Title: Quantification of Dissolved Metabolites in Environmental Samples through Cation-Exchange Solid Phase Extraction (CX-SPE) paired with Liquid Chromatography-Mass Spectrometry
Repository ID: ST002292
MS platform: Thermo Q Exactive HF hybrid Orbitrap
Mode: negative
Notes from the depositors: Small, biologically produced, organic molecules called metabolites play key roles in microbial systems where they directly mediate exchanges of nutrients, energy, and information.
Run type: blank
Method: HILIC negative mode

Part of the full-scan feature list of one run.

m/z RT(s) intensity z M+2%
93.017 707 4.1e4 - -
126.019 707 3.7e4 - -
417.976 708 4.2e4 - -
197.083 708 3.7e4 - -
141.030 708 3.4e4 - -
116.024 709 1.5e5 - -
212.132 709 7.6e4 - -
156.056 709 7.1e4 - -
204.089 709 6.5e4 - -
237.089 709 6.1e4 - -
149.054 709 4.6e4 - -
180.077 709 3.5e4 - -
229.084 709 3.4e4 - -
172.070 709 3.4e4 - -
108.019 710 1.8e5 - -
160.051 710 1.5e5 - -
172.062 710 1.5e5 - -
141.000 710 1.3e5 - -
225.089 710 1.3e5 - -
210.078 710 1.3e5 - -
119.024 710 1.2e5 - -
183.067 710 1.0e5 - -
185.083 710 9.6e4 - -
160.062 710 9.4e4 - -
228.089 710 9.1e4 - -
119.060 710 8.4e4 - -
108.039 710 8.4e4 - -
199.062 710 7.0e4 - -
135.030 710 6.9e4 - -
158.035 710 6.2e4 - -
176.082 710 5.4e4 - -
117.045 710 5.3e4 - -
199.073 710 5.1e4 - -
172.051 710 4.8e4 - -
182.046 710 4.6e4 - -
151.051 710 4.5e4 - -
176.057 710 4.4e4 - -
93.020 710 4.3e4 - -
170.046 710 4.2e4 - -
226.073 710 3.9e4 - -
287.912 710 3.6e4 - -
226.109 710 3.5e4 - -
188.094 711 4.9e4 - -
94.962 712 5.4e4 - -
329.125 712 5.2e4 - -
267.072 713 4.6e4 - -
104.024 714 7.8e4 - -
76.987 714 6.1e4 - -
242.105 714 3.9e4 - -
174.067 715 8.6e4 - -
110.043 715 8.2e4 - -
157.011 715 6.3e4 - -
132.019 715 5.1e4 - -
117.020 715 4.6e4 - -
79.029 715 4.2e4 - -
218.105 715 3.7e4 - -
121.059 715 3.4e4 - -
155.946 716 2.5e5 - -
214.080 716 2.5e5 - -
212.134 716 6.2e4 - -
118.951 716 4.9e4 - -
158.016 716 4.0e4 - -
82.960 716 3.8e4 - -
110.984 716 3.6e4 - -
93.033 716 2.0e5 - -
341.109 716 1.2e5 - -
114.935 716 9.3e4 - -
428.851 716 4.0e4 - -
119.024 717 1.4e5 - -
92.927 717 4.1e4 - -
164.035 717 3.6e4 - -
126.030 717 3.5e4 - -
61.003 718 1.0e5 - -
156.943 719 1.7e5 - -
176.929 719 3.6e4 - -
364.890 720 4.0e4 - -
132.029 722 1.2e5 - -
140.985 722 3.4e4 - -
89.013 724 1.1e5 - -
255.100 724 5.8e4 - -
176.082 724 5.4e4 - -
406.869 724 4.8e4 - -
126.030 724 4.2e4 - -
218.068 724 4.2e4 - -
84.990 724 4.1e4 - -
240.089 724 4.0e4 - -
88.039 724 3.5e4 - -
90.009 725 2.2e5 - -
93.008 725 1.5e5 - -
172.062 725 1.4e5 - -
203.057 725 5.3e4 - -
169.051 725 4.7e4 - -
322.887 726 9.4e4 - -
132.019 726 4.7e4 - -
94.997 727 4.7e4 - -
114.004 728 5.8e4 - -
229.018 729 2.8e5 - -
234.932 729 1.0e5 - -
212.017 729 7.2e4 - -
216.922 729 5.9e4 - -
61.017 729 5.5e4 - -
94.962 729 5.2e4 - -
268.902 729 4.2e4 - -
74.961 729 4.2e4 - -
352.863 729 3.5e4 - -
311.902 729 3.4e4 - -
300.904 730 7.4e4 - -
80.011 731 2.6e5 - -
189.040 731 6.7e4 - -
256.915 731 6.5e4 - -
212.130 731 6.4e4 - -
61.004 731 5.3e4 - -
124.001 731 5.1e4 - -
173.961 731 3.9e4 - -
172.051 733 3.9e4 - -
149.054 733 3.9e4 - -
199.018 735 7.8e4 - -
78.958 735 5.1e4 - -
94.924 735 4.0e4 - -
131.043 735 3.6e4 - -
121.059 735 3.5e4 - -
227.105 735 3.5e4 - -
90.009 736 2.4e5 - -
161.045 736 1.6e5 - -
139.006 736 1.5e5 - -
440.861 736 5.7e4 - -
193.014 736 4.3e4 - -
94.997 736 3.7e4 - -
416.842 737 4.8e4 - -
227.259 738 5.0e4 - -
181.014 739 5.3e4 - -
212.134 739 4.3e4 - -
108.019 740 2.1e5 - -
115.029 740 5.1e4 - -
154.061 740 4.4e4 - -
176.046 740 3.9e4 - -
172.070 740 3.8e4 - -
93.045 740 3.7e4 - -
164.065 740 3.5e4 - -
113.023 741 4.5e4 - -
94.962 741 4.1e4 - -
246.898 742 4.7e4 - -
122.035 743 1.9e5 - -
153.030 743 4.4e4 - -
117.928 743 4.4e4 - -
212.133 746 6.2e4 - -
78.973 746 3.9e4 - -
297.154 746 3.8e4 - -
114.935 747 8.6e4 - -
61.017 747 7.3e4 - -
166.014 747 5.4e4 - -
141.000 748 1.2e5 - -
220.976 748 5.2e4 - -
139.937 748 4.2e4 - -
286.891 749 3.6e4 - -
222.915 752 4.5e4 - -
320.896 753 4.0e4 - -
182.931 754 3.6e4 - -
61.027 757 9.7e4 - -
203.093 757 8.9e4 - -
227.255 757 4.9e4 - -
93.045 757 3.9e4 - -
90.970 758 1.4e5 - -
397.114 758 9.8e4 - -
177.040 758 9.3e4 - -
481.096 758 8.6e4 - -
212.018 758 8.1e4 - -
230.105 758 4.9e4 - -
143.070 758 4.1e4 - -
65.997 759 2.4e5 - -
138.066 759 2.4e5 - -
139.050 759 1.2e5 - -
94.004 759 9.0e4 - -
76.987 759 8.8e4 - -
104.024 759 8.0e4 - -
79.029 759 6.9e4 - -
129.018 759 5.4e4 - -
132.019 759 4.9e4 - -
94.040 759 4.9e4 - -
61.009 759 4.8e4 - -
229.084 759 4.7e4 - -
587.060 759 3.9e4 - -
112.051 759 3.6e4 - -
82.960 759 3.6e4 - -
176.046 759 3.6e4 - -
96.044 759 3.5e4 - -
375.132 760 2.8e5 - -
61.017 760 1.5e5 - -
73.028 760 1.4e5 - -
388.123 760 6.2e4 - -
399.155 760 5.4e4 - -
374.128 760 4.1e4 - -
416.145 761 2.7e5 - -
391.123 761 1.1e5 - -
61.017 761 6.4e4 - -
503.078 761 4.8e4 - -
141.000 763 1.4e5 - -
120.037 763 1.2e5 - -
92.032 763 5.2e4 - -
143.025 763 5.1e4 - -
